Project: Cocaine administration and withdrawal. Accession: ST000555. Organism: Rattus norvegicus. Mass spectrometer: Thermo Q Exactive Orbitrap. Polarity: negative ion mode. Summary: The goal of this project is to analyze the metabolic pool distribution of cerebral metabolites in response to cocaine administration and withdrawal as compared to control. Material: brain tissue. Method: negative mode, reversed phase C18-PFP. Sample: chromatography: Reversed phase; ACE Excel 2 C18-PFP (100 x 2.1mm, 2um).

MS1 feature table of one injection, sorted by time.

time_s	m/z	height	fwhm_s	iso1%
106	256.3	1.4e4	4	-
106	514.0	7.0e3	2	-
106	696.0	6.1e3	2	46
106	131.1	1.7e4	2	-
106	562.2	1.1e4	2	25
106	559.0	5.8e3	2	54
107	208.1	3.5e4	2	9
107	187.2	7.1e3	2	-
107	365.1	6.8e3	2	-
107	313.1	2.8e4	2	-
107	541.9	1.4e4	3	43
107	544.1	9.9e3	2	-
107	220.1	7.0e3	2	-
108	257.1	2.3e4	2	-
108	545.1	1.7e4	2	38
108	206.1	7.4e3	2	-
108	352.1	7.4e3	3	-
108	458.2	1.7e4	2	22
108	684.2	1.5e4	2	49
108	739.0	1.5e4	4	71
108	200.2	6.9e3	2	-
109	190.1	1.8e4	2	20
109	977.0	1.3e4	2	66
109	467.0	1.2e4	2	-
109	901.9	1.1e4	3	16
109	761.3	7.8e3	2	-
109	551.1	6.7e3	2	-
109	686.3	6.2e3	3	-
109	202.1	3.3e4	2	16
109	900.0	2.6e4	2	27
109	662.0	2.0e4	3	64
109	609.3	1.9e4	2	22
109	130.1	1.6e4	2	-
109	390.1	1.6e4	2	25
109	593.3	1.4e4	2	38
109	661.1	1.0e4	3	-
109	522.2	6.7e3	3	54
109	355.1	5.8e3	3	-
110	395.2	2.4e4	2	-
110	711.8	7.5e3	3	32
110	653.0	2.1e4	2	25
110	153.1	1.1e4	3	-
110	419.1	9.2e3	2	37
111	759.8	1.5e4	2	-
111	732.2	1.4e4	3	-
111	187.1	9.4e3	2	-
111	444.2	9.1e3	2	-
111	240.0	1.6e4	2	-
111	759.0	1.5e4	2	-
111	593.0	1.2e4	3	-
111	443.3	1.0e4	2	-
111	341.1	8.3e3	2	-
112	436.2	2.2e4	3	23
112	454.2	2.0e4	5	19
112	386.1	7.2e3	2	-
112	304.2	6.9e3	2	-
113	352.1	3.1e4	2	21
113	286.1	6.9e3	2	-
113	303.2	6.0e3	2	-
113	374.2	5.9e3	5	-
114	499.2	3.2e4	2	29
114	356.0	2.9e4	2	-
114	488.2	6.0e3	4	-
114	284.9	7.6e3	2	-
114	241.2	6.8e3	3	-
115	331.0	2.3e4	2	36
115	526.3	2.2e4	2	25
115	551.2	9.7e3	2	47
115	746.0	6.7e3	2	-
116	715.3	3.0e4	2	50
116	215.1	2.4e4	2	-
116	540.3	2.0e4	4	43
116	272.0	1.6e4	2	-
116	360.2	1.4e4	2	-
116	560.3	1.2e4	2	30
116	714.3	1.1e4	2	-
116	385.3	1.1e4	2	-
116	231.2	1.0e4	2	-
116	596.3	9.7e3	2	53
116	359.2	9.3e3	4	-
116	315.2	8.9e3	3	-
116	542.4	8.7e3	2	45
116	476.2	8.2e3	2	-
116	521.2	7.9e3	2	-
116	523.2	7.4e3	3	-
116	465.3	7.3e3	2	-
116	457.1	7.1e3	2	-
116	477.2	6.7e3	2	-
116	724.8	6.0e3	8	-
116	415.4	5.8e3	2	-
116	386.2	5.8e3	6	-
116	366.3	5.7e3	4	-
116	245.2	2.4e4	2	20
116	187.2	1.9e4	2	-
116	240.2	1.6e4	2	-
116	344.3	1.6e4	2	-
116	367.3	1.4e4	3	-
116	170.3	9.2e3	3	-
116	234.1	8.8e3	2	-
116	154.1	8.8e3	2	-
116	298.2	8.6e3	2	-
116	413.2	7.8e3	2	-
116	364.1	7.3e3	3	-
116	743.9	6.9e3	5	-
117	314.2	1.1e4	3	-
117	377.2	7.0e3	1	-
117	210.1	6.5e3	3	-
117	707.2	5.9e3	2	-
117	918.3	5.8e3	2	86
117	563.2	1.8e4	3	47
117	375.2	1.2e4	2	41
117	691.2	1.1e4	4	-
117	605.1	8.5e3	4	-
117	326.2	7.9e3	4	-
117	524.3	6.7e3	6	-
117	557.3	6.1e3	5	-
117	525.2	6.1e3	6	-
117	301.2	5.7e3	2	-
117	293.2	3.0e4	2	24
117	516.3	2.5e4	2	49
117	322.2	2.4e4	2	16
117	356.1	1.2e4	2	-
117	438.2	1.1e4	2	37
117	536.2	1.1e4	2	35
117	518.2	9.8e3	3	46
117	308.2	9.8e3	4	-
117	556.2	7.9e3	4	-
117	417.2	6.9e3	2	-
117	535.3	6.8e3	3	-
117	835.3	5.9e3	2	61
117	868.3	5.8e3	3	-
117	532.4	5.7e3	4	-
118	351.1	2.7e4	2	-
118	329.9	1.4e4	2	-
118	355.2	1.3e4	3	-
118	862.2	1.3e4	2	31
118	147.1	1.1e4	2	-
118	675.3	1.0e4	2	69
118	335.2	8.5e3	2	-
118	518.1	8.4e3	5	54
118	205.2	7.0e3	3	-
118	587.2	6.9e3	2	-
118	328.2	6.5e3	3	-
118	606.2	6.3e3	4	-
118	520.3	6.1e3	2	-
118	448.2	6.1e3	5	-
118	558.2	5.9e3	4	-
118	358.2	1.3e4	3	-
118	402.2	1.2e4	2	-
118	387.1	1.2e4	2	-
118	644.0	1.1e4	3	-
118	388.1	8.3e3	2	-
118	279.1	7.8e3	2	-
118	459.3	6.1e3	4	-
119	178.1	2.5e4	3	-
119	258.2	1.8e4	2	-
119	484.1	6.2e3	6	-
119	489.1	3.0e4	1	26
119	430.3	8.0e3	2	-
119	285.1	7.6e3	2	-
119	823.1	7.1e3	2	74
119	431.2	6.4e3	2	-
119	295.2	5.7e3	2	-
120	134.0	1.8e4	2	-
120	304.1	1.5e4	2	23
120	533.0	1.2e4	1	24
120	541.3	7.6e3	2	-
120	361.2	7.6e3	3	-
120	306.1	6.9e3	3	-
120	842.3	6.5e3	6	-
120	300.2	8.9e3	2	-
120	775.5	7.0e3	2	-
120	283.2	6.8e3	2	-
120	695.3	5.7e3	3	-
121	194.1	2.6e4	2	12
121	477.2	1.1e4	2	-
121	705.6	6.3e3	2	-
122	592.2	1.4e4	2	-
122	251.1	1.0e4	2	-
122	812.3	6.4e3	4	-
122	528.2	5.8e3	4	32
122	961.6	5.7e3	2	-
122	590.3	1.7e4	2	37
122	199.1	9.6e3	4	19
122	706.5	9.0e3	2	-
122	331.1	8.7e3	3	17
122	612.3	5.7e3	2	-
122	475.2	5.7e3	3	-
123	680.3	2.0e4	3	-
123	178.1	1.4e4	2	-
123	311.1	6.5e3	3	-
124	810.2	1.6e4	2	34
124	406.3	1.2e4	3	-
124	425.2	1.2e4	2	22
124	728.6	8.6e3	5	-
124	438.1	8.1e3	3	-
124	586.3	6.8e3	2	-
124	485.4	5.7e3	4	-
124	411.1	2.0e4	2	26
124	179.1	8.7e3	2	-
